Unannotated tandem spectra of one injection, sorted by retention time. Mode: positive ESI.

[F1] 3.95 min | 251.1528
• 234.955/100
• 155.183/43
• 225.075/40
• 97.065/37
• 223.050/34
• 233.152/33
• 216.954/30
• 198.930/23
• 232.924/22
• 168.044/22
• 213.978/21
• 204.061/7

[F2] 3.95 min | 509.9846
• 507.501/100
• 95.088/47
• 380.343/47
• 490.011/42
• 489.592/37
• 349.143/36
• 507.300/36
• 308.852/35
• 449.841/35
• 361.198/34
• 333.118/33
• 491.159/33
• 332.792/31
• 185.137/31
• 373.192/30
• 141.165/28
• 321.115/27
• 486.746/27
• 395.482/26
• 165.093/26
• 181.014/26
• 251.083/25
• 435.297/25
• 337.095/24
• 229.129/24
• 278.102/24
• 309.145/23
• 265.181/22
• 229.925/22
• 239.007/22
• 358.364/22
• 187.028/21
• 494.046/20
• 507.994/20
• 467.132/20
• 250.906/19

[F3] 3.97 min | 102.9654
• 79.016/100
• 97.029/69
• 88.022/68
• 84.961/49

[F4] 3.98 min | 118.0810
• 100.022/100
• 100.082/42

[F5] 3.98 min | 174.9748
• 130.040/100

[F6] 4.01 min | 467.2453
• 133.085/100
• 251.124/60
• 233.110/36
• 371.888/35
• 293.856/34
• 465.198/33
• 428.854/32
• 247.877/32
• 264.872/28
• 209.112/28
• 447.870/28
• 460.179/27
• 446.852/27
• 416.267/25
• 109.023/25
• 191.126/25
• 410.484/23
• 123.116/23
• 202.100/23
• 452.344/22
• 453.235/22
• 465.323/22
• 117.089/22
• 408.215/21
• 353.254/21
• 449.978/21
• 402.869/20
• 448.973/20
• 261.130/19
• 232.124/18
• 312.878/18
• 425.220/18
• 299.118/18
• 303.089/18
• 392.824/17
• 459.258/17

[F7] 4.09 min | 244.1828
• 226.178/100
• 227.181/25
• 173.132/8
• 139.144/8
• 123.118/8
• 181.071/7
• 242.016/6
• 163.143/6
• 109.098/5
• 211.068/5
• 158.994/5
• 111.078/4

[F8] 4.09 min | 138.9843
• 84.958/100
• 102.972/38
• 120.983/29

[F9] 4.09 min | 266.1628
• 247.080/100
• 222.926/62
• 245.071/62
• 122.101/60
• 232.939/58
• 212.914/56
• 205.083/53
• 165.092/50
• 188.971/47
• 244.919/19
• 250.137/15
• 135.846/15
• 183.031/15
• 251.850/15

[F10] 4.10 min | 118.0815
• 99.045/100

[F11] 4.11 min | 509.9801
• 133.084/100
• 507.500/81
• 283.987/63
• 221.139/57
• 506.675/55
• 493.193/55
• 144.073/51
• 377.191/50
• 181.057/49
• 189.086/47
• 495.248/47
• 461.295/46
• 498.500/46
• 229.106/45
• 102.064/45
• 173.160/45
• 508.291/44
• 178.111/43
• 498.734/42
• 360.219/40
• 413.940/40
• 395.174/39
• 507.838/39
• 177.113/39
• 499.984/38
• 180.122/37
• 311.899/37
• 433.931/35
• 473.767/35
• 121.105/34
• 89.059/33
• 355.233/33
• 103.073/32
• 117.089/32
• 457.802/32
• 327.199/31

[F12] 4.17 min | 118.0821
• 118.085/100
• 75.057/11

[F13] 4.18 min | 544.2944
• 133.083/100
• 541.301/83
• 147.099/51
• 103.078/50
• 387.203/45
• 209.079/42
• 259.160/39
• 369.194/38
• 330.030/37
• 151.081/36
• 163.073/34
• 312.077/33
• 209.113/32
• 223.155/32
• 507.493/32
• 542.236/31
• 541.625/31
• 542.792/31
• 161.118/30
• 177.107/30
• 353.242/30
• 448.516/30
• 350.024/29
• 245.044/28
• 271.322/28
• 184.068/28
• 493.971/28
• 202.118/27
• 388.811/27
• 246.025/27
• 541.833/27
• 445.215/26
• 117.088/26
• 508.965/26
• 506.351/25
• 532.849/25

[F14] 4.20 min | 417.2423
• 181.050/100
• 242.015/96
• 103.073/85
• 147.098/84
• 381.689/82
• 366.872/78
• 164.057/75
• 318.127/73
• 89.062/69
• 333.856/62
• 238.171/62
• 355.229/61
• 330.873/59
• 327.129/58
• 271.093/55
• 157.043/54
• 273.071/54
• 193.148/53
• 129.088/51
• 117.087/50
• 303.091/50
• 368.226/48
• 379.248/48
• 396.895/47
• 415.229/47
• 147.123/47
• 249.088/46
• 387.209/45
• 267.189/42
• 233.102/41
• 305.136/41
• 339.195/40
• 279.177/39
• 377.207/39

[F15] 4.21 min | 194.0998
• 176.979/100
• 174.983/36
• 140.964/18
• 158.971/16
• 159.968/11
• 159.023/5

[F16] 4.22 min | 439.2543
• 103.073/100
• 147.100/31
• 309.191/30
• 202.120/18
• 180.109/17
• 437.248/16
• 217.124/16
• 437.217/15
• 292.816/14
• 273.008/14
• 117.094/13
• 352.328/13
• 235.159/13
• 104.080/13
• 107.072/12
• 431.363/12
• 87.041/12
• 224.114/12
• 294.867/12
• 133.082/12
• 239.156/12
• 178.126/11
• 193.114/11
• 145.079/11
• 315.379/11
• 323.866/11
• 311.908/10
• 308.111/10

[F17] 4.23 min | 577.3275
• 104.081/100
• 89.060/63
• 565.319/62
• 558.178/51
• 314.177/47
• 459.830/46
• 361.901/45
• 367.226/45
• 443.224/45
• 161.118/44
• 235.089/44
• 410.165/43
• 493.267/43
• 133.102/42
• 133.084/41
• 248.141/41
• 566.187/41
• 221.139/40
• 267.850/40
• 300.030/39
• 395.242/39
• 312.182/37
• 577.323/36
• 532.876/36
• 543.145/36
• 574.152/36
• 574.331/36
• 341.252/35
• 293.132/35
• 446.862/34
• 503.152/33
• 291.147/33
• 147.099/32
• 157.089/32
• 397.490/32
• 560.790/32

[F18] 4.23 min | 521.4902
• 519.290/100
• 498.488/85
• 507.497/80
• 131.063/54
• 309.165/54
• 416.225/53
• 507.991/53
• 472.305/52
• 332.991/50
• 177.109/50
• 359.370/48
• 99.077/47
• 133.082/47
• 340.933/47
• 453.932/47
• 303.152/46
• 518.975/46
• 226.080/46
• 380.263/46
• 516.706/46
• 205.085/46
• 199.134/45
• 432.266/44
• 501.313/44
• 180.078/43
• 250.917/43
• 516.506/43
• 117.069/41
• 338.163/40
• 452.856/39
• 204.088/39
• 357.664/39
• 505.293/38
• 224.164/37
• 177.090/36
• 454.938/36

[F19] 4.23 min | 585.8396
• 147.099/100
• 585.833/66
• 268.153/60
• 103.073/57
• 109.066/56
• 394.327/52
• 571.040/51
• 177.109/49
• 532.769/46
• 111.081/42
• 497.800/40
• 133.082/40
• 288.187/38
• 351.212/37
• 232.073/36
• 129.099/36
• 405.015/36
• 436.835/35
• 493.774/35
• 493.179/34
• 524.645/32
• 117.088/32
• 203.058/31
• 329.099/31
• 196.070/30
• 535.309/30
• 432.103/29
• 175.103/27
• 371.243/27
• 492.117/27
• 458.992/26
• 415.247/25

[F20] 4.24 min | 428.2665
• 147.098/100
• 426.251/77
• 393.315/32
• 165.107/28
• 293.197/27
• 394.231/27
• 219.090/27
• 241.135/27
• 424.417/25
• 403.226/25
• 209.138/24
• 103.075/22
• 297.118/22
• 385.328/22
• 284.188/22
• 183.094/21
• 167.065/21
• 408.834/21
• 368.847/20
• 316.849/20
• 353.988/20
• 404.893/20
• 149.104/19
• 382.200/19
• 117.091/18
• 118.114/18
• 169.083/18
• 248.878/18
• 241.927/18
• 388.300/18
• 175.147/17
• 373.882/17
• 283.169/16

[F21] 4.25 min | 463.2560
• 461.285/100
• 103.074/84
• 460.764/62
• 133.081/55
• 199.094/44
• 224.131/43
• 117.092/39
• 177.130/38
• 191.124/37
• 461.244/37
• 182.111/35
• 455.806/32
• 189.038/31
• 343.028/30
• 446.858/29
• 369.023/29
• 191.106/28
• 255.106/27
• 325.160/26
• 209.111/26
• 242.898/24
• 431.874/24
• 376.663/24
• 179.113/23
• 187.027/23
• 319.193/23
• 429.140/23
• 297.199/22
• 425.251/22
• 405.152/22
• 416.118/22
• 206.143/22

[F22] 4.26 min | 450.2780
• 133.085/100
• 448.260/63
• 103.072/57
• 177.113/54
• 448.760/51
• 349.195/37
• 117.089/27
• 102.070/26
• 119.093/26
• 435.043/25
• 248.134/24
• 289.146/23
• 265.179/23
• 239.146/22
• 279.178/22
• 375.079/22
• 131.106/21
• 336.184/21
• 287.275/20
• 420.302/20
• 448.207/20
• 151.087/20
• 317.175/20
• 353.220/19
• 398.096/19
• 425.279/19
• 231.152/18
• 333.909/18
• 341.219/18
• 218.147/18
• 389.088/18
• 419.241/18
• 415.241/17
• 284.177/17
• 361.194/17
• 353.190/17

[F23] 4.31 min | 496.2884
• 103.074/100
• 148.108/17
• 180.106/17
• 221.145/16
• 282.919/16
• 271.140/15
• 207.082/15
• 284.198/15
• 234.115/14
• 95.050/14
• 359.866/14
• 479.284/14
• 309.188/13
• 308.151/13
• 453.000/13
• 332.652/12
• 489.085/12
• 217.121/12
• 384.152/12
• 197.010/12
• 351.872/12
• 131.106/11
• 118.095/11
• 347.253/11
• 147.103/11
• 440.983/11
• 493.907/11
• 249.166/10
• 351.242/10
• 439.167/10
• 279.084/10
• 242.207/10
• 291.114/10
• 124.054/10
• 107.066/10
• 247.129/10

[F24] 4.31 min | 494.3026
• 103.075/100
• 117.089/59
• 492.288/52
• 133.085/44
• 147.102/41
• 492.784/28
• 327.095/16
• 239.138/15
• 297.190/15
• 408.374/15
• 191.129/15
• 148.103/14
• 180.106/13
• 137.060/13
• 399.144/13
• 139.984/13
• 381.358/13
• 241.154/12
• 317.003/12
• 145.102/12
• 350.901/12
• 492.218/12
• 345.659/11
• 218.116/11
• 408.346/11
• 449.217/11
• 208.063/11
• 271.845/11
• 105.098/11
• 468.128/11
• 366.060/11
• 473.313/10
• 235.067/10
• 457.308/10
• 118.095/10
• 131.104/10

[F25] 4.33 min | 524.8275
• 103.075/100
• 147.099/68
• 177.109/57
• 191.129/28
• 87.042/27
• 297.199/25
• 173.115/24
• 354.221/23
• 345.814/21
• 240.146/20
• 376.103/20
• 332.728/17
• 207.124/17
• 311.203/17
• 202.973/17
• 117.088/16
• 397.240/16
• 169.029/16
• 392.704/16
• 289.141/15
• 200.128/15
• 433.245/15
• 177.133/15
• 294.197/15
• 131.105/14
• 211.164/14
• 276.918/14
• 323.145/14
• 429.133/14
• 478.167/14

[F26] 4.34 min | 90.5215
• 88.023/100
• 79.017/54

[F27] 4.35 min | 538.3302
• 103.074/100
• 536.314/49
• 536.823/43
• 535.320/22
• 195.108/21
• 147.095/14
• 191.128/14
• 177.112/14
• 199.090/14
• 265.163/14
• 221.135/12
• 477.285/12
• 456.260/11
• 131.070/11
• 89.056/11
• 162.120/10
• 235.160/10
• 349.837/10
• 117.093/10
• 341.217/10
• 205.168/10
• 125.091/10
• 481.305/9
• 512.476/9
• 526.981/9
• 158.094/9
• 173.099/9
• 448.321/9
• 525.943/8
• 167.095/8
• 177.033/8
• 395.258/8
• 463.258/8
• 536.661/8
• 530.411/8
• 373.208/8

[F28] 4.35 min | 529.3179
• 133.086/100
• 117.096/79
• 371.224/55
• 239.130/54
• 169.050/53
• 253.162/50
• 498.495/49
• 526.794/47
• 459.769/46
• 367.231/42
• 424.479/40
• 394.012/37
• 527.815/37
• 123.038/37
• 161.116/37
• 165.106/37
• 340.071/37
• 285.186/36
• 191.058/35
• 340.020/35
• 507.493/34
• 381.016/33
• 523.296/33
• 89.058/32
• 415.178/32
• 477.213/32
• 511.329/32
• 131.070/31
• 278.096/31
• 226.150/31
• 273.141/31
• 325.853/31
• 342.188/30
• 198.035/29
• 375.183/27

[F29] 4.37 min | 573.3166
• 571.355/100
• 147.101/73
• 133.083/65
• 570.328/63
• 570.845/61
• 103.076/56
• 161.116/44
• 221.142/42
• 283.170/37
• 177.106/27
• 275.847/26
• 366.223/24
• 544.886/24
• 414.789/23
• 406.845/23
• 450.078/22
• 351.139/22
• 91.076/22
• 89.077/21
• 117.092/21
• 227.125/21
• 386.470/21
• 131.071/21
• 235.159/21
• 386.242/21
• 563.272/20

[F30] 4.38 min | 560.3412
• 558.327/100
• 558.829/62
• 103.074/52
• 147.102/38
• 161.117/29
• 117.094/27
• 191.126/24
• 133.086/22
• 375.314/15
• 478.251/13
• 143.123/13
• 191.063/12
• 180.106/12
• 311.201/12
• 324.214/12
• 276.151/12
• 85.061/12
• 402.280/12
• 261.148/12
• 129.089/11
• 135.088/11
• 422.940/11
• 175.127/11
• 267.156/11
• 410.330/11
• 214.937/11
• 366.192/11
• 239.132/10
• 285.135/10
• 102.059/10
• 249.191/10
• 391.819/10
• 545.000/9
• 255.127/9
• 474.855/9
• 101.056/9

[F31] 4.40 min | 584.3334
• 117.089/100
• 103.072/84
• 89.060/64
• 147.103/58
• 581.865/58
• 567.795/48
• 132.108/41
• 206.149/41
• 542.802/40
• 384.262/39
• 581.314/38
• 146.089/38
• 419.358/36
• 560.963/36
• 244.103/36
• 581.360/35
• 265.155/33
• 177.136/33
• 187.116/32
• 564.297/32
• 456.311/32
• 301.171/31
• 428.840/31
• 174.118/30
• 400.864/30
• 531.338/30
• 274.138/30
• 167.063/29
• 101.056/29
• 161.120/28
• 408.376/27
• 320.873/26
• 561.995/26
• 268.156/26
• 234.189/26
• 203.136/25

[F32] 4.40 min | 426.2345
• 103.074/100
• 424.301/79
• 133.084/60
• 89.058/52
• 309.864/48
• 147.103/43
• 177.106/41
• 129.057/39
• 180.113/28
• 209.126/28
• 108.070/25
• 121.064/25
• 410.383/24
• 199.091/24
• 168.102/24
• 328.238/22
• 141.092/22
• 353.220/21
• 371.840/21
• 134.087/21
• 423.231/21
• 161.119/20
• 294.870/20
• 303.144/20
• 417.246/19
• 371.044/19
• 392.202/19

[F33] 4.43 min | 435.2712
• 103.073/100
• 133.082/75
• 147.101/65
• 117.091/55
• 433.258/51
• 435.267/45
• 177.113/34
• 104.077/24
• 148.101/23
• 263.928/20
• 155.108/17
• 89.058/16
• 194.120/15
• 136.079/15
• 195.109/15
• 165.093/14
• 273.122/14
• 298.369/14
• 223.147/14
• 301.799/13
• 223.094/13
• 191.130/13
• 324.242/13
• 173.117/13
• 250.936/12
• 400.087/12
• 233.148/12
• 251.182/12
• 209.081/12
• 129.089/12
• 205.148/11
• 349.907/11
• 253.154/11
• 405.058/11
• 118.093/11
• 378.380/11

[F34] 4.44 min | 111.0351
• 79.015/100
• 90.527/46
• 92.186/21
• 85.662/8

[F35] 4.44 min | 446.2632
• 103.074/100
• 133.085/73
• 147.104/70
• 117.089/59
• 131.069/45
• 177.108/45
• 192.131/30
• 363.198/30
• 231.116/28
• 246.148/27
• 172.107/26
• 385.161/25
• 89.058/25
• 147.138/25
• 370.234/24
• 296.170/24
• 180.109/23
• 353.213/21
• 146.092/21
• 173.114/21
• 196.091/20
• 294.127/20
• 253.056/20
• 385.257/20
• 379.700/19

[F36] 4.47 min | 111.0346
• 102.028/100
• 88.023/89

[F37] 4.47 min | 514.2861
• 103.074/100
• 511.812/86
• 512.324/69
• 511.296/66
• 117.091/64
• 147.103/60
• 177.114/55
• 161.120/54
• 191.128/32
• 133.082/30
• 235.152/27
• 465.265/25
• 231.137/21
• 104.076/18
• 491.279/16
• 136.076/16
• 241.149/16
• 293.907/16
• 381.034/16
• 101.059/15
• 196.101/15
• 494.927/15
• 182.123/15
• 353.209/14
• 204.156/14

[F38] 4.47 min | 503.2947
• 103.075/100
• 147.101/36
• 117.089/32
• 133.085/27
• 177.111/20
• 191.126/19
• 131.106/15
• 104.079/14
• 89.058/14
• 165.114/11
• 359.212/9
• 102.067/9
• 173.096/8
• 175.095/8
• 341.217/7
• 161.116/7
• 500.287/7
• 151.082/7
• 253.163/6
• 297.193/6
• 224.138/6
• 175.131/6
• 483.805/6
• 183.803/6
• 319.172/6
• 89.073/6
• 101.062/6
• 189.041/5
• 135.087/5
• 358.238/5
• 421.325/5
• 211.139/5

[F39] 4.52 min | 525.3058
• 103.075/100
• 117.089/56
• 147.102/56
• 133.085/41
• 177.111/38
• 161.115/24
• 179.128/19
• 175.130/14
• 221.134/12
• 253.160/12
• 165.104/11
• 175.094/10
• 95.046/10
• 179.160/9
• 134.086/9
• 499.657/9
• 521.992/9
• 510.777/8
• 160.084/8
• 148.105/8
• 131.102/8
• 159.101/8
• 171.098/8
• 426.847/8
• 355.233/8
• 376.196/8
• 260.136/7
• 162.111/7
• 507.496/7
• 131.069/7
• 398.359/7
• 267.181/7
• 348.187/7
• 162.140/7
• 173.090/7
• 330.197/7

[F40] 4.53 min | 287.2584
• 226.216/100
• 270.242/16
• 227.216/14

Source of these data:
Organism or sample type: Homo sapiens
MS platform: maXis
Clinical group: healthy
Extract: ethanol-water 1:1
Material: facial skin swab
Method: C18 reverse phase, ESI positive, maXis
Study: Shiseido skin samples
